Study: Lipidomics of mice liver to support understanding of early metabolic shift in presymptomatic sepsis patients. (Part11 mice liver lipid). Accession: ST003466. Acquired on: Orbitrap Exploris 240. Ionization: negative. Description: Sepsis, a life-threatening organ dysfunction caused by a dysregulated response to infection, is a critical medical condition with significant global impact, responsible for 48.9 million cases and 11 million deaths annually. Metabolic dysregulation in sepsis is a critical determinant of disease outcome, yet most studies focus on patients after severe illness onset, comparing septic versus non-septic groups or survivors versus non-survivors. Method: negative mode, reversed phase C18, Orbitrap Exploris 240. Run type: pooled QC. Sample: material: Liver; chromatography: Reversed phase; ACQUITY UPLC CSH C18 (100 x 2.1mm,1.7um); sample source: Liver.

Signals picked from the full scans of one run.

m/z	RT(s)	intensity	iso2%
901.500	485	2.4e5	-
669.119	485	2.8e5	36
966.482	485	9.0e4	-
825.482	485	8.4e4	-
344.135	485	8.2e4	-
879.507	486	1.5e5	-
910.454	486	1.3e5	-
952.440	486	1.3e5	-
909.447	486	1.2e5	-
879.593	486	1.2e5	-
979.450	486	8.3e4	-
962.468	487	5.0e5	25
900.498	487	4.9e5	-
862.490	487	3.9e5	19
926.498	487	3.7e5	-
848.484	487	3.1e5	-
822.481	487	2.9e5	42
898.504	487	2.9e5	-
1024.437	487	1.9e5	-
884.467	487	1.7e5	-
955.551	487	1.6e5	-
796.597	487	1.5e5	-
1092.426	487	1.2e5	-
916.471	487	1.2e5	-
911.566	487	1.2e5	-
890.469	487	8.3e4	-
1030.455	487	1.9e5	-
653.089	487	1.6e5	-
866.599	487	1.5e5	-
794.140	487	1.0e5	-
277.184	487	8.4e4	-
815.178	488	5.0e5	64
736.549	488	2.1e5	-
492.362	488	1.6e5	-
827.515	488	9.7e4	-
896.185	489	2.2e5	-
790.561	489	1.7e5	-
968.484	489	1.5e5	-
856.598	489	1.3e5	-
932.106	489	1.1e5	-
227.492	489	7.7e4	-
906.152	489	8.4e4	-
927.559	489	8.0e4	-
449.312	489	7.2e4	-
992.554	490	4.9e5	20
1060.542	490	2.2e5	-
914.558	490	1.8e5	-
982.531	490	1.4e5	-
933.107	490	1.3e5	-
1122.512	490	7.7e4	-
920.556	491	1.9e5	-
897.186	491	1.5e5	-
860.187	491	7.4e4	-
976.576	491	7.4e4	-
988.542	491	8.5e4	-
980.442	491	7.8e4	-
958.533	492	2.1e5	-
912.454	492	1.4e5	-
800.536	492	1.4e5	-
880.196	492	1.1e5	49
1128.528	492	9.0e4	-
964.552	492	7.8e4	-
878.551	493	3.6e5	14
521.082	493	3.5e5	34
903.153	493	1.8e5	82
999.567	493	1.3e5	-
946.548	493	1.2e5	-
818.547	493	1.0e5	-
1050.516	493	7.7e4	-
780.575	493	7.4e4	-
782.495	493	4.8e5	-
896.564	493	3.4e5	-
940.521	493	1.8e5	-
1008.513	493	1.3e5	-
850.483	493	1.0e5	-
788.523	494	2.5e5	-
879.195	494	1.5e5	-
948.595	494	1.4e5	-
875.159	494	9.0e4	-
959.537	494	8.5e4	-
600.520	495	7.3e4	-
844.472	495	3.0e5	21
668.508	495	1.1e5	-
713.147	495	7.4e4	-
595.100	496	2.0e5	40
951.481	496	7.7e4	-
757.190	496	7.3e4	-
882.487	497	4.7e5	-
880.497	497	1.5e5	-
1074.416	497	1.3e5	25
928.482	497	9.0e4	-
804.471	497	2.1e5	40
860.494	497	1.7e5	-
1006.428	497	1.6e5	-
866.459	497	1.4e5	-
937.182	497	1.3e5	-
1494.033	497	1.3e5	42
636.278	497	9.1e4	-
257.955	497	8.9e4	-
950.413	497	7.8e4	-
944.457	498	4.9e5	17
1012.445	498	2.1e5	23
950.476	498	1.4e5	-
938.182	498	1.3e5	58
934.431	498	1.1e5	34
795.166	498	9.6e4	-
1080.434	498	7.6e4	-
585.485	499	1.1e5	-
872.457	499	7.7e4	-
636.482	499	3.8e5	9
568.495	499	3.8e5	-
248.960	499	9.5e4	-
558.466	500	1.7e5	33
1007.432	500	7.4e4	-
306.937	500	1.6e5	-
893.155	500	1.3e5	70
899.565	500	1.2e5	-
762.565	502	4.2e5	-
494.106	504	1.3e5	-
348.984	504	7.7e4	-
850.570	504	2.4e5	-
817.158	504	8.8e4	-
988.484	504	7.3e4	49
776.522	505	3.7e5	18
858.527	505	2.0e5	-
848.580	505	7.7e4	-
920.499	506	1.5e5	-
818.157	506	8.1e4	-
854.508	506	7.3e4	-
812.541	506	3.6e5	24
938.468	506	2.8e5	22
876.500	506	2.1e5	-
798.481	506	1.5e5	45
1000.436	506	1.1e5	-
860.466	506	8.5e4	-
1068.425	506	7.9e4	-
855.595	507	3.0e5	-
878.594	507	1.3e5	-
1006.457	507	1.3e5	-
874.503	507	1.0e5	-
908.563	507	8.0e4	-
824.484	508	9.0e4	-
928.434	508	8.2e4	-
825.497	508	8.0e4	-
816.576	508	1.8e5	-
838.493	508	1.4e5	-
888.509	508	8.6e4	-
421.226	509	2.4e5	-
954.443	510	1.0e5	-
976.428	510	8.3e4	-
856.488	510	1.9e5	-
898.474	510	1.0e5	-
984.484	510	8.9e4	-
1028.437	510	8.8e4	47
953.124	510	8.7e4	76
925.485	510	8.2e4	-
212.911	510	7.5e4	-
934.503	511	2.8e5	-
892.476	511	2.2e5	-
1100.433	511	1.5e5	24
976.490	511	1.4e5	-
954.499	511	9.8e4	62
918.460	511	8.9e4	-
986.447	511	8.4e4	-
1031.444	511	7.7e4	-
830.486	512	3.0e5	-
1038.460	512	2.5e5	-
857.501	512	2.2e5	-
906.510	512	2.0e5	-
886.508	512	1.8e5	-
666.493	512	9.1e4	-
917.455	512	8.1e4	-
543.224	512	7.7e4	-
1032.445	512	2.0e5	29
960.450	512	1.4e5	-
835.526	512	8.6e4	-
512.166	513	1.7e5	-
924.475	513	1.1e5	-
1002.492	513	8.0e4	-
772.602	514	1.2e5	-
866.591	514	9.5e4	-
1168.421	514	8.9e4	-
1106.449	514	8.4e4	30
1054.435	514	7.5e4	-
502.137	514	2.2e5	63
761.534	514	9.7e4	-
217.866	515	1.6e5	-
722.513	515	1.5e5	-
229.874	515	1.3e5	-
786.565	517	4.6e5	-
1011.529	517	1.4e5	-
897.555	518	7.5e4	-
865.546	518	7.4e4	-
942.538	518	4.0e5	18
948.554	518	2.4e5	21
1072.496	518	9.7e4	23
1000.500	518	8.1e4	-
1140.484	518	7.9e4	-
1010.525	519	2.6e5	-
254.957	519	1.6e5	-
